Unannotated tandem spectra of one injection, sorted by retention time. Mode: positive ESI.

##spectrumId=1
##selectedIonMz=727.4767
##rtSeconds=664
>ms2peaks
106.0881	49
184.0721	61
199.0903	43
226.9502	100
236.2888	42
281.1102	56
311.1814	54
319.3094	61
320.9539	46
362.9342	41
442.3100	47
455.3124	41
463.2385	44
518.9127	40
523.5047	40
627.8262	47
655.3801	43
656.6031	44
658.3466	51
693.4077	55
706.4770	41
724.5245	48
END

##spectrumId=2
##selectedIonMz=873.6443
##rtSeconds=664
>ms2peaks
146.9865	34
158.9579	12
165.0094	11
226.9496	17
243.9527	11
306.1447	11
363.0316	11
441.2971	100
442.2935	29
443.3106	12
454.9347	11
455.3139	95
456.3116	42
456.4678	11
519.4294	11
597.4841	11
603.6224	11
625.5003	13
627.5268	21
628.5219	12
784.6047	11
809.5696	11
END

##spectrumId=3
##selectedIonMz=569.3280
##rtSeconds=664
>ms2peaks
210.2207	30
226.9494	100
236.2369	44
247.1045	23
264.2708	36
265.2639	29
282.2822	23
284.2612	24
293.1209	25
344.7206	24
362.9250	55
363.9344	23
366.8818	23
393.2446	23
405.1335	24
419.1400	25
484.1953	24
525.3453	23
545.2712	24
548.5350	56
549.5468	50
567.3164	47
END

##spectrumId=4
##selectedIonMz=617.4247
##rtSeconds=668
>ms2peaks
129.9987	42
173.0818	50
225.0519	33
251.2591	47
258.1554	31
265.9686	38
289.1894	38
301.0658	59
333.9567	35
344.2242	37
345.0084	32
374.2024	58
414.9466	33
462.5659	35
481.2583	31
589.4332	35
604.6144	39
613.4866	40
614.3457	100
615.3380	51
615.3698	40
615.4620	37
END

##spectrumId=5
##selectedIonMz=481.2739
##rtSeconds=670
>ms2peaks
141.1220	15
166.0894	16
189.0111	16
195.1321	18
210.1136	21
220.2752	18
259.0767	21
276.1663	17
281.0930	16
300.8379	18
307.1964	16
308.1945	18
312.0853	30
314.0847	27
315.0993	16
345.9475	16
397.1357	17
441.2965	100
451.2453	15
474.3166	15
479.1772	18
479.2602	39
END

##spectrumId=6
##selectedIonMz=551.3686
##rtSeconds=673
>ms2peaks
127.0395	34
156.1382	36
167.0882	34
179.0662	38
211.2628	38
269.7127	31
311.9428	39
331.1772	39
335.0990	30
349.1742	32
417.9343	35
419.9093	38
425.2300	34
467.1725	39
481.2588	100
482.2525	30
495.0723	39
505.2375	41
516.2863	41
549.2727	36
549.3315	39
549.3968	64
END

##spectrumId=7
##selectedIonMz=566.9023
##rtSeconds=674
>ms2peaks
107.9423	24
158.9627	57
182.9609	28
226.9533	100
252.2701	24
264.2711	67
294.9404	50
331.1699	25
332.2284	29
337.3575	23
352.2260	24
362.9280	58
363.9302	24
430.9047	64
463.2594	22
528.8710	23
547.3260	27
548.5394	40
563.3742	24
564.3953	23
565.2532	30
565.3246	22
END

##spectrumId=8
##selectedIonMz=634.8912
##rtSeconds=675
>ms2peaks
115.1124	13
129.9897	13
158.9624	43
226.9491	72
250.2512	13
255.8783	13
264.2667	16
280.2668	15
289.7007	13
362.9258	41
364.9369	13
430.9153	100
465.1372	13
498.9013	30
569.3194	42
571.3236	15
601.3757	16
616.6039	45
617.4326	22
617.6028	17
631.6352	15
632.6277	13
END

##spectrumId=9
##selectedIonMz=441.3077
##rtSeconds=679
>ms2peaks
129.9897	35
209.1028	35
226.9564	42
258.1427	42
273.0495	35
275.1180	48
279.0822	38
280.8832	35
299.1600	49
304.9712	36
315.0502	37
371.1586	48
371.2233	48
375.1204	36
376.2695	42
396.1771	35
396.9814	35
402.2870	35
438.2369	100
439.0187	35
439.2336	78
439.3439	44
END

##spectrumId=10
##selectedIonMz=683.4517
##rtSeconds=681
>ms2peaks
123.1192	67
156.9898	87
173.0845	69
227.9534	77
264.1871	74
317.1441	73
331.1704	76
344.0521	71
430.9234	91
438.1770	73
469.2196	73
507.4467	74
599.6009	76
606.3476	76
609.9881	83
613.3366	100
616.6032	77
656.3120	73
667.4445	84
680.4882	70
681.0101	84
681.4230	84
END

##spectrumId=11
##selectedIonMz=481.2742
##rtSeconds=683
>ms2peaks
128.0079	18
200.9584	21
226.9510	18
248.1215	28
249.1317	24
258.7150	20
312.0885	18
315.0852	20
352.1437	25
378.1935	28
399.1868	20
407.2018	18
413.2663	21
434.8430	19
435.3369	20
439.1351	22
441.2995	100
442.3014	20
457.1772	18
459.8270	22
478.2330	19
479.2545	25
END

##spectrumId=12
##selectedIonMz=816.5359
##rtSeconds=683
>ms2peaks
104.1095	20
176.1550	18
184.0723	100
185.0755	36
232.1264	18
265.9629	19
306.1372	17
457.2241	17
463.2226	21
481.2209	21
489.3610	20
540.8705	19
559.4378	19
583.4203	18
666.0878	17
678.9656	20
809.3096	18
812.6125	49
813.4824	22
813.6650	27
814.5383	23
814.6461	63
END

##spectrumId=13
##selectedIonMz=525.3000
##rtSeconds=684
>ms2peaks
108.0835	75
122.0991	50
135.0000	47
173.0582	47
200.1441	60
217.1095	51
243.1185	53
251.0004	47
251.2054	56
252.8699	51
253.1389	53
298.1592	55
311.2160	56
323.9794	53
375.0738	47
380.3361	47
455.3137	62
455.3753	53
522.2573	49
522.3594	73
522.5959	100
523.5845	49
END

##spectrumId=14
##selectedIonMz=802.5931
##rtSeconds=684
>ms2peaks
172.1146	78
173.0922	54
184.0786	69
226.9497	76
323.2922	43
339.2932	45
361.2251	38
362.9292	100
424.8529	35
437.4898	45
498.8949	40
623.3367	37
624.4548	35
632.8951	35
720.1368	35
751.5610	43
794.0889	43
797.9845	52
798.5302	51
799.5204	59
800.4634	41
801.0279	38
END

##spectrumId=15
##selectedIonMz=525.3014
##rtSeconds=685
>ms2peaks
108.0869	80
149.0581	58
158.0683	56
177.0988	59
186.0875	59
232.1292	57
254.1399	94
259.1373	59
270.3174	61
307.1682	69
325.1978	79
342.1794	59
386.9682	56
442.1959	63
461.2098	74
461.2910	72
486.2538	68
519.4417	67
522.3019	74
522.6019	100
523.3135	62
523.4344	61
END

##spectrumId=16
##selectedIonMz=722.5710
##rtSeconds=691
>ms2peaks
149.0994	67
175.1476	64
176.1548	77
184.0711	67
185.0847	72
226.9461	100
264.2649	59
265.9585	58
274.1416	58
445.3728	63
447.9082	79
461.8980	66
481.9990	64
501.2845	60
516.9509	60
561.5002	59
589.4904	63
617.4145	65
654.5689	58
658.6422	66
669.1715	71
675.9149	58
END

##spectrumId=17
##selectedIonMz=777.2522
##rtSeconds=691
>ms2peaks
184.0698	73
223.0663	51
254.0035	38
266.9994	56
268.0000	63
281.0507	61
285.0061	43
299.0632	48
339.2899	92
341.0206	75
355.0729	100
357.0677	44
359.0288	44
371.1001	80
372.1024	62
373.1027	39
429.0911	65
429.2888	42
445.1191	57
503.1089	51
773.4979	75
777.2449	53
END

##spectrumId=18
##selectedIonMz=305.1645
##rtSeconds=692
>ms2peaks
129.9892	19
213.7623	17
216.2068	22
234.0696	19
238.8636	27
247.1908	17
249.0963	20
262.0916	21
275.0344	20
285.3006	23
303.1003	52
303.1342	100
END

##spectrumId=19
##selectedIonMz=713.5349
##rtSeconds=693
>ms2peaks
134.9996	43
205.0395	26
211.0397	30
226.9485	35
283.2645	24
309.9878	26
378.9045	23
439.8844	25
440.2016	33
477.1270	27
477.9052	30
501.3501	24
605.1700	34
613.3414	27
672.5864	30
688.3842	33
696.5670	25
709.2207	25
711.4263	100
711.4808	23
711.5721	29
711.6165	25
END

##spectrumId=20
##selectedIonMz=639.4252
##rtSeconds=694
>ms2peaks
140.0789	59
226.9234	47
226.9504	45
264.2542	45
265.2784	53
295.9707	46
300.9855	44
366.3765	44
367.3758	46
435.1697	47
471.3044	51
481.2471	46
558.9423	44
569.3103	100
570.3057	71
589.8178	45
597.0828	59
607.8749	46
618.6231	54
636.4019	44
637.0344	45
637.8330	46
END

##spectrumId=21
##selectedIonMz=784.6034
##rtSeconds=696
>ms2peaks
98.9815	6
107.8906	7
125.0005	6
129.9851	7
146.9833	13
147.9963	8
184.0737	100
185.0785	9
226.9500	12
239.2335	7
244.9353	6
265.9607	6
353.3320	6
395.3853	7
457.2582	7
535.2773	7
579.5370	10
601.5704	8
725.5126	9
731.8552	7
781.5343	15
782.5607	11
END

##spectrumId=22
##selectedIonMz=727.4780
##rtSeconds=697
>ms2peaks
144.0751	59
146.9767	62
184.0794	67
203.1047	45
294.9422	48
297.3113	51
313.2692	62
327.3364	45
362.9212	45
460.2837	56
521.2667	55
540.3248	50
593.0515	63
596.7783	46
656.6033	46
657.3656	77
658.3601	48
685.4372	59
706.1111	51
723.5026	100
724.4336	48
725.5546	53
END

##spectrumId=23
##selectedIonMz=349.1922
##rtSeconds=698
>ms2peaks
196.8056	55
200.1410	52
211.8790	36
231.7412	53
255.0381	70
268.2670	33
280.1728	53
295.0579	43
318.2995	48
323.0056	41
341.7745	34
347.1335	100
END

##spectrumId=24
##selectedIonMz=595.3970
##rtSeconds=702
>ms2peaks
136.1091	46
155.0136	46
178.1616	54
210.1128	52
221.9696	50
243.1349	47
265.9675	80
287.1416	45
292.9627	44
340.2748	55
362.9312	45
379.9197	84
401.9421	79
448.2860	50
525.2884	84
526.2843	70
529.3141	55
547.2586	69
575.5542	64
591.5967	46
593.2603	45
593.3593	100
END

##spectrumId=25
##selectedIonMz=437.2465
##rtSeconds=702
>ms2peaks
149.0316	72
162.9983	77
173.0235	56
173.0732	73
239.8854	83
246.9718	51
265.9578	100
287.1281	85
289.1476	57
309.1826	49
321.2838	48
351.1388	55
367.2610	69
371.1909	64
378.7185	52
388.1343	49
419.2315	52
434.2111	84
434.7336	83
435.2081	92
435.2813	69
END

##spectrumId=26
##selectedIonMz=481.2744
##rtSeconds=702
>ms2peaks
142.1349	42
150.1406	35
155.0880	33
167.0348	47
188.1035	36
215.0936	36
241.9080	39
275.1663	32
303.0528	42
343.3830	32
345.9056	47
411.2289	57
427.5251	36
441.2932	100
442.2944	69
452.2121	46
474.4536	35
477.2963	31
478.3226	39
478.3705	39
479.2479	40
479.2798	64
END

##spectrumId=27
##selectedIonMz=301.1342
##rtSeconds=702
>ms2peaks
137.8297	67
163.0034	98
234.1030	69
235.2001	77
277.8194	100
283.1806	98
286.0033	57
297.0016	64
299.1070	61
299.1509	69
299.2278	75
END

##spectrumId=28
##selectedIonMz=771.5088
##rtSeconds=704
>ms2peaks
137.1280	17
146.9814	28
158.9633	51
184.0711	29
226.9502	100
287.1526	19
337.2779	18
339.2854	47
340.2890	26
362.9197	35
392.1122	19
430.9151	36
435.3449	20
441.2385	18
442.2379	18
459.2583	34
498.9015	73
566.8978	27
673.4294	19
768.5391	33
768.5850	29
769.4709	20
END

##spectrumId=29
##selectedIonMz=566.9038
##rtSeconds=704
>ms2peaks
158.9619	40
159.9625	15
193.1057	21
226.9495	80
282.1813	16
285.0292	14
294.9395	37
296.9956	15
362.9246	100
363.9400	18
371.2151	16
430.9131	28
431.9055	16
441.2301	14
519.4555	15
530.7846	20
550.3129	15
552.4993	15
564.4697	16
565.2167	15
565.3155	35
565.3654	30
END

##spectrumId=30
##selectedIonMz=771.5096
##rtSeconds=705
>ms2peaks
152.9283	24
184.0707	49
194.9989	28
226.9517	100
229.1896	20
313.2751	37
339.2924	73
362.9287	69
363.9460	19
416.0255	19
430.9188	26
431.9118	21
433.2290	47
498.9026	73
499.8979	23
566.8887	48
567.8789	22
634.8770	60
768.5336	31
768.5850	37
769.2599	23
769.4803	37
END

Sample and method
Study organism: Homo sapiens
Instrument: maXis
Preparation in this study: Samples extracted with ethyl acetate or methanol; analysed by LC-MS/MS on a maXis qTOF instrument.
Sample: clinical group: cystic fibrosis; extract: ethyl acetate
Dataset: Lung cysticFibrosis tandemMS
Repository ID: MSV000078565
